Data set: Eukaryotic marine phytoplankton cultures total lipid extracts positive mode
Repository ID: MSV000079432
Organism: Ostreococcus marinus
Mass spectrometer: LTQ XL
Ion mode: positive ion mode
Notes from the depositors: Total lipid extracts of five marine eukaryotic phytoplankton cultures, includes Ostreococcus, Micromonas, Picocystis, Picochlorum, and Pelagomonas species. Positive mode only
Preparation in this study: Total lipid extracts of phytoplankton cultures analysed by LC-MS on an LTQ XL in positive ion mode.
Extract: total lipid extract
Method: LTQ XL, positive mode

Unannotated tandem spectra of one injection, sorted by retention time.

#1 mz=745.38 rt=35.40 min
200.985: 33
285.202: 24
313.229: 32
433.315: 21
543.413: 738
544.432: 1000
545.392: 571
546.348: 53
714.425: 162

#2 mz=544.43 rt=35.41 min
157.013: 37
159.149: 60
161.048: 25
163.089: 23
165.050: 32
167.048: 29
169.071: 27
171.113: 116
173.017: 82
181.161: 36
183.097: 36
185.124: 90
187.166: 51
195.103: 42
199.113: 32
201.174: 33
203.172: 21
213.247: 106
215.146: 24
221.195: 23
223.149: 31
225.137: 24
227.188: 56
228.199: 26
230.804: 39
239.065: 103
241.061: 21
245.268: 22
269.178: 26
283.307: 26
285.157: 456
286.245: 86
287.214: 39
313.230: 1000
314.274: 284
341.180: 23

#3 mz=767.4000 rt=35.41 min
567.308: 1000
703.313: 43
704.391: 246
705.416: 123

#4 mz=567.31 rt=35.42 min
157.031: 98
159.080: 73
161.037: 130
163.097: 88
165.108: 47
169.071: 64
171.042: 137
173.039: 46
175.045: 90
185.011: 70
186.985: 91
189.211: 46
195.096: 47
199.146: 73
201.197: 96
211.155: 87
213.104: 297
217.199: 51
227.170: 136
231.164: 91
241.090: 105
243.016: 99
245.300: 71
251.241: 45
263.099: 235
287.072: 94
305.196: 165
307.189: 114
309.317: 1000
315.308: 56
317.339: 54
319.176: 305
333.347: 48
337.281: 777
391.463: 49
417.513: 71

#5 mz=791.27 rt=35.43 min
305.190: 119
333.271: 88
589.401: 22
591.371: 1000
727.365: 45
728.394: 158
729.406: 291

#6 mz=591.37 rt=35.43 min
161.037: 45
173.114: 60
175.147: 46
183.092: 31
185.113: 82
187.150: 36
189.034: 29
195.032: 28
199.147: 50
201.080: 28
203.108: 84
211.253: 21
213.192: 52
223.099: 21
227.250: 38
231.171: 37
241.239: 137
243.194: 23
259.099: 28
267.222: 27
269.176: 75
287.179: 20
305.211: 1000
307.360: 89
315.196: 27
333.221: 845
359.224: 27
361.321: 36

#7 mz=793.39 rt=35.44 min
305.228: 36
306.260: 22
333.229: 77
335.295: 90
591.379: 91
592.402: 369
593.433: 1000
594.407: 33
729.688: 23
730.536: 97
731.500: 114

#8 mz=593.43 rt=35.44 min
161.127: 49
171.101: 39
173.123: 83
174.989: 25
185.107: 59
187.124: 26
189.109: 49
199.225: 40
211.053: 30
213.144: 37
215.214: 35
231.231: 25
238.886: 22
241.196: 118
242.204: 33
243.248: 59
259.084: 64
261.246: 34
297.203: 49
305.220: 253
306.190: 204
307.147: 218
309.248: 98
317.322: 35
333.172: 493
334.175: 154
335.298: 1000
344.975: 26

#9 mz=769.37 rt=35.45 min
567.393: 167
568.395: 578
569.428: 1000
704.398: 21
706.420: 55
707.519: 24

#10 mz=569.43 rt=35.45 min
159.096: 128
160.960: 139
162.158: 120
163.123: 140
169.023: 107
171.113: 290
173.096: 277
174.039: 132
177.096: 113
185.164: 185
187.141: 182
189.156: 278
197.014: 160
213.137: 156
217.114: 126
235.119: 214
241.153: 113
245.155: 224
247.174: 158
263.293: 328
264.289: 182
285.290: 639
289.266: 115
305.107: 133
306.126: 126
307.212: 139
309.337: 1000
310.305: 657
311.356: 925
317.290: 303
319.350: 417
320.270: 252
335.178: 248
337.260: 771
338.187: 519
339.323: 631

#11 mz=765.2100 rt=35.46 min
305.115: 39
563.345: 120
564.607: 111
565.460: 706
566.509: 29
703.367: 1000
732.549: 22
745.476: 203
746.478: 51

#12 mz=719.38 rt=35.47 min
201.037: 71
517.441: 33
518.580: 108
519.437: 1000
520.515: 139

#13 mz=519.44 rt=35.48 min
146.998: 195
149.145: 54
151.098: 48
153.127: 62
157.113: 69
161.075: 199
163.004: 46
175.053: 142
177.191: 60
179.102: 38
185.150: 94
189.195: 165
193.018: 126
195.107: 37
203.008: 68
207.186: 42
211.000: 337
215.216: 39
217.180: 470
218.119: 54
235.200: 591
255.193: 44
273.232: 42
283.294: 84
285.214: 1000
286.312: 222
287.145: 38
291.153: 369
307.175: 56
313.179: 217
314.344: 41
333.258: 36
380.171: 41
427.917: 36
428.705: 37
445.450: 82

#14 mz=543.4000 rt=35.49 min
156.992: 50
158.972: 28
167.098: 43
169.135: 32
171.128: 53
173.048: 54
181.071: 27
183.170: 35
185.230: 81
187.026: 44
195.195: 38
199.160: 40
209.069: 52
210.973: 33
213.102: 113
225.007: 24
227.201: 59
230.979: 24
239.278: 79
251.226: 21
268.944: 28
283.177: 23
285.203: 512
286.076: 45
287.190: 60
297.167: 22
311.231: 39
313.171: 1000
314.338: 61
341.277: 43
367.355: 25
423.484: 23

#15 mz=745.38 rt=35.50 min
201.061: 39
285.224: 21
313.301: 30
433.224: 22
543.375: 1000
544.400: 786
545.408: 370
714.530: 77

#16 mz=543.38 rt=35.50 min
155.160: 27
157.007: 78
159.062: 77
161.079: 24
165.034: 26
167.034: 22
169.095: 27
171.102: 86
173.139: 49
175.165: 27
179.158: 31
181.005: 28
183.158: 26
185.079: 69
187.082: 50
199.085: 28
209.138: 36
211.097: 27
213.067: 136
225.133: 21
227.167: 55
231.187: 34
239.164: 75
241.261: 38
251.171: 49
269.220: 29
283.231: 30
285.158: 576
286.235: 44
287.163: 43
297.210: 23
311.271: 24
313.216: 1000
314.347: 181
341.256: 27
367.303: 32

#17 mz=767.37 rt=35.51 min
567.317: 1000
703.422: 38
704.382: 223
705.404: 110

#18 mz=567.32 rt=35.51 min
155.093: 51
157.045: 96
159.117: 37
161.050: 113
163.154: 132
164.917: 78
168.990: 76
171.045: 172
173.100: 102
175.062: 82
177.107: 75
180.946: 73
185.094: 173
187.109: 47
189.026: 57
195.096: 71
198.974: 96
213.088: 68
223.169: 52
227.026: 113
245.293: 84
249.139: 65
261.186: 43
263.280: 160
287.250: 64
301.251: 42
305.209: 111
307.305: 150
309.238: 853
319.376: 244
321.344: 59
335.362: 107
337.217: 1000
475.516: 52
487.362: 54
501.487: 41

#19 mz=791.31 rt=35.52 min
305.260: 89
333.239: 97
591.337: 1000
727.322: 50
728.398: 209
729.492: 227

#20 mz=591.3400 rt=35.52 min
161.100: 67
171.101: 49
173.102: 80
181.115: 31
185.210: 57
189.128: 31
197.137: 20
199.180: 68
203.199: 36
211.092: 24
213.025: 86
215.191: 22
229.070: 21
237.146: 24
239.066: 31
241.240: 128
259.188: 31
267.314: 28
269.078: 97
287.228: 24
305.268: 1000
306.247: 49
307.209: 58
315.370: 27
333.164: 909
343.304: 23
361.255: 32
469.307: 20
517.368: 28

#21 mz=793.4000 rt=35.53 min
241.263: 25
305.231: 59
306.205: 25
333.211: 79
334.272: 35
335.326: 94
591.388: 382
592.416: 465
593.397: 1000
729.584: 23
730.435: 80
731.489: 72

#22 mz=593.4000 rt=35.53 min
161.193: 29
171.042: 42
173.204: 54
175.103: 38
182.059: 22
185.087: 55
187.064: 50
197.097: 30
199.136: 49
203.168: 27
215.150: 25
227.242: 22
241.228: 70
242.050: 46
243.236: 93
261.193: 42
289.168: 20
305.186: 301
306.166: 235
307.193: 72
309.261: 96
315.191: 30
317.210: 45
333.215: 480
334.260: 195
335.179: 1000
362.243: 20
377.276: 26

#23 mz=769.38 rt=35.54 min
567.382: 238
568.406: 806
569.420: 1000
706.413: 73
707.344: 29

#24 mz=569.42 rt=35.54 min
156.905: 104
159.057: 162
161.098: 265
163.117: 147
171.027: 218
173.097: 234
175.160: 264
185.077: 273
187.122: 143
189.127: 144
197.127: 100
199.062: 224
213.091: 254
215.110: 127
241.215: 156
245.197: 168
247.212: 107
251.165: 113
261.329: 100
263.248: 287
264.141: 228
265.261: 199
285.260: 458
287.059: 120
288.217: 99
307.167: 159
309.185: 1000
310.340: 653
311.309: 767
317.174: 278
319.211: 305
320.190: 318
335.250: 161
337.223: 919
338.337: 666
339.284: 584

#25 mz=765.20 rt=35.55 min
305.275: 36
563.405: 148
564.578: 85
565.382: 678
703.385: 1000
745.517: 143
746.513: 46

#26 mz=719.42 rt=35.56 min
200.963: 76
517.431: 32
518.551: 115
519.405: 1000
520.487: 143

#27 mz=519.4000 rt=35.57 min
144.968: 62
146.960: 162
149.024: 64
151.140: 70
155.099: 54
161.130: 158
163.123: 55
171.175: 66
173.207: 63
175.091: 194
177.032: 32
178.813: 49
189.030: 130
192.188: 43
193.201: 53
199.009: 46
201.155: 37
211.050: 336
212.166: 51
215.079: 124
217.069: 476
221.063: 38
230.202: 36
233.184: 95
235.123: 469
250.290: 39
255.131: 113
285.239: 1000
286.264: 249
289.287: 81
291.320: 278
313.280: 371
335.384: 35
445.497: 160
483.355: 32
501.084: 39

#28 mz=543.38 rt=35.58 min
157.066: 57
159.123: 71
161.059: 51
163.038: 24
165.018: 34
166.992: 22
169.035: 28
171.098: 140
173.092: 43
181.070: 39
183.028: 21
185.097: 61
187.011: 54
195.081: 47
197.207: 38
199.060: 24
208.999: 37
211.129: 21
213.167: 75
227.161: 66
231.192: 52
239.050: 81
241.168: 38
269.229: 23
283.221: 28
285.260: 605
287.179: 60
313.213: 1000
314.182: 34
367.186: 26

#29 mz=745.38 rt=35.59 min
200.971: 34
285.197: 25
313.243: 31
433.324: 21
543.383: 1000
544.381: 478
545.399: 183
714.447: 33

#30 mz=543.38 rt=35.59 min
156.987: 64
157.970: 34
158.987: 62
161.065: 66
165.067: 47
169.140: 32
170.168: 25
171.142: 133
172.038: 29
173.053: 45
174.056: 25
181.029: 30
183.025: 23
184.991: 79
186.166: 23
187.129: 73
189.142: 25
199.149: 42
209.186: 41
210.940: 33
213.164: 137
225.070: 23
227.180: 55
231.137: 36
239.091: 90
241.174: 56
251.069: 20
283.279: 27
285.178: 589
286.272: 111
287.141: 51
297.296: 50
313.304: 1000
314.322: 205
341.272: 28
367.180: 46
